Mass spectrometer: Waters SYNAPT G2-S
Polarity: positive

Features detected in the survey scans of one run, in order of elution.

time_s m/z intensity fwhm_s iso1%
1775 911.337 6.3e2 9 -
1775 83.535 5.6e2 6 -
1775 83.545 5.5e2 9 -
1775 929.458 4.5e2 5 -
1775 83.219 4.4e2 12 -
1775 677.457 1.0e3 3 35
1775 83.274 9.5e2 8 -
1775 83.454 9.2e2 6 -
1775 83.419 8.3e2 10 -
1775 83.211 8.2e2 6 -
1775 83.202 6.8e2 3 -
1775 83.223 6.4e2 5 -
1775 83.405 6.1e2 10 -
1775 84.495 5.7e2 2 -
1775 83.344 5.2e2 5 -
1775 83.574 5.0e2 5 -
1775 83.540 4.4e2 7 -
1775 84.405 4.2e2 5 -
1775 83.236 4.2e2 7 -
1775 83.363 1.0e3 7 -
1775 83.253 9.8e2 7 -
1775 83.378 9.3e2 5 -
1775 529.389 9.3e2 5 -
1775 969.483 9.3e2 5 -
1775 435.146 9.1e2 12 -
1775 83.257 8.8e2 8 -
1775 871.302 8.3e2 4 -
1775 83.467 8.1e2 2 -
1775 83.229 7.2e2 2 -
1775 83.510 6.2e2 7 -
1775 84.337 6.1e2 3 -
1775 83.471 5.8e2 4 -
1775 83.240 5.8e2 2 -
1775 83.486 5.5e2 3 -
1775 1113.071 5.3e2 3 -
1775 1112.926 5.0e2 4 -
1775 83.150 5.0e2 3 -
1775 929.446 4.9e2 6 -
1775 1011.345 4.7e2 10 -
1775 83.189 4.4e2 3 -
1775 84.563 4.3e2 5 -
1775 886.304 4.3e2 2 -
1775 84.459 4.2e2 5 -
1776 83.267 7.9e2 6 -
1776 83.392 7.5e2 7 -
1776 83.167 4.7e2 3 -
1776 372.187 4.4e2 13 -
1776 83.327 9.8e2 7 -
1776 83.262 9.6e2 4 -
1776 83.462 7.5e2 5 -
1776 83.505 7.4e2 3 -
1776 1112.506 6.9e2 4 -
1776 83.477 6.8e2 7 -
1776 83.529 6.3e2 1 -
1776 83.448 6.1e2 3 -
1776 83.245 5.8e2 7 -
1776 83.581 5.6e2 3 -
1776 83.205 5.1e2 2 -
1777 83.335 1.0e3 5 -
1777 1008.347 7.6e2 4 -
1777 83.490 7.1e2 7 -
1777 891.243 6.5e2 13 -
1777 83.215 6.3e2 9 -
1777 83.587 5.5e2 6 -
1777 890.228 5.1e2 11 -
1777 84.394 4.4e2 4 -
1777 1112.789 8.8e2 7 -
1777 813.292 8.0e2 5 -
1777 1112.212 7.8e2 5 -
1777 83.248 7.7e2 10 -
1777 345.971 5.9e2 8 -
1779 182.191 8.0e2 4 -
1779 593.236 7.5e2 14 -
1779 537.255 6.9e2 4 -
1780 529.393 1.0e3 14 -
1781 1090.399 7.3e2 8 -
1781 811.342 6.9e2 7 -
1781 529.404 5.3e2 9 -
1781 507.423 6.0e2 9 -
1781 1070.313 5.1e2 11 -
1781 529.409 4.6e2 7 -
1782 485.381 5.5e2 6 -
1782 501.358 5.3e2 8 -
1785 1124.928 8.4e2 8 -
1785 463.398 6.9e2 8 38
1785 480.425 6.8e2 9 -
1786 419.372 9.3e2 8 -
1786 87.817 7.9e2 6 -
1786 87.779 6.1e2 8 -
1786 87.950 4.6e2 10 -
1786 717.327 4.4e2 8 -
1786 87.758 1.0e3 7 -
1786 87.920 8.2e2 8 -
1786 87.846 7.2e2 5 -
1786 87.880 6.8e2 10 -
1786 87.748 6.3e2 10 -
1786 375.345 6.0e2 9 -
1786 87.721 5.8e2 6 -
1786 87.774 9.0e2 5 -
1786 87.695 8.7e2 3 -
1786 1124.646 8.2e2 11 -
1786 87.731 7.9e2 5 -
1786 88.076 7.6e2 8 -
1786 87.911 6.8e2 11 -
1786 88.018 6.5e2 6 -
1786 1125.071 6.2e2 8 -
1786 87.804 6.0e2 12 -
1786 88.036 5.6e2 3 -
1786 88.006 4.9e2 8 -
1786 88.134 4.5e2 3 -
1787 87.959 7.3e2 6 -
1787 1125.356 6.4e2 5 -
1787 87.990 6.1e2 4 -
1787 441.353 6.0e2 5 -
1787 87.998 4.6e2 5 -
1787 87.907 1.0e3 7 -
1787 87.824 9.7e2 7 -
1787 87.884 9.4e2 6 -
1787 87.812 8.5e2 5 -
1787 87.902 7.5e2 6 -
1787 87.838 7.4e2 10 -
1787 87.767 7.0e2 3 -
1787 88.024 6.9e2 4 -
1787 1124.502 6.9e2 9 54
1787 87.894 6.5e2 7 -
1787 87.929 6.2e2 10 -
1787 88.055 5.3e2 3 -
1787 87.709 5.0e2 5 -
1787 87.964 4.9e2 8 -
1787 87.770 9.1e2 5 -
1787 87.752 8.8e2 5 -
1787 87.744 7.5e2 3 -
1787 87.829 7.3e2 10 -
1787 87.794 7.3e2 5 -
1787 87.789 7.0e2 2 -
1787 87.725 7.0e2 2 -
1787 87.917 6.8e2 6 -
1787 88.012 6.0e2 9 -
1787 88.065 6.0e2 7 -
1787 832.280 5.9e2 10 -
1787 87.924 5.7e2 3 -
1787 953.381 5.6e2 50 -
1787 87.897 5.5e2 6 -
1787 1008.355 5.5e2 9 -
1787 88.972 4.8e2 8 -
1787 87.980 4.7e2 4 -
1787 1125.089 4.6e2 1 -
1787 88.886 4.3e2 4 -
1788 87.799 8.5e2 8 -
1788 87.832 8.0e2 3 -
1788 87.947 6.2e2 3 -
1788 893.399 5.9e2 14 -
1788 87.762 5.2e2 8 -
1788 87.784 4.9e2 3 -
1788 87.645 4.2e2 5 -
1789 87.875 9.3e2 7 -
1789 87.933 8.8e2 5 -
1789 1108.339 8.6e2 6 -
1789 87.954 7.8e2 5 -
1789 87.716 7.3e2 3 -
1789 88.111 5.5e2 5 -
1789 890.240 4.5e2 9 -
1789 87.702 4.5e2 5 -
1789 87.888 9.9e2 4 -
1789 87.851 9.6e2 8 -
1789 87.985 8.5e2 4 -
1789 731.358 8.2e2 12 64
1789 87.820 6.9e2 5 -
1789 832.265 6.5e2 5 -
1789 88.962 6.4e2 6 -
1789 717.335 5.1e2 6 -
1789 891.225 4.8e2 7 -
1789 87.943 5.0e2 3 -
1789 1124.354 5.0e2 4 -
1789 572.491 4.5e2 5 -
1790 813.283 6.9e2 4 65
1791 819.410 4.4e2 8 -
1792 949.385 4.6e2 5 -
1792 1091.410 5.7e2 36 -
1792 763.386 5.4e2 5 -
1792 672.436 4.6e2 8 -
1792 511.361 6.8e2 13 -
1792 1067.323 6.7e2 4 -
1792 642.326 5.9e2 2 -
1792 893.422 5.7e2 4 -
1792 1009.346 5.2e2 5 -
1794 775.297 6.4e2 19 -
1794 593.239 5.9e2 17 -
1794 92.589 5.4e2 7 -
1794 1070.306 4.5e2 15 -
1794 1029.453 8.1e2 7 -
1794 1007.342 7.2e2 13 -
1794 750.361 7.2e2 4 -
1794 947.371 6.9e2 6 79
1794 833.266 5.0e2 5 -
1794 229.997 4.4e2 9 -
1794 953.368 4.3e2 7 -
1795 92.568 6.4e2 7 -
1795 929.451 4.8e2 11 64
1795 92.405 4.6e2 4 -
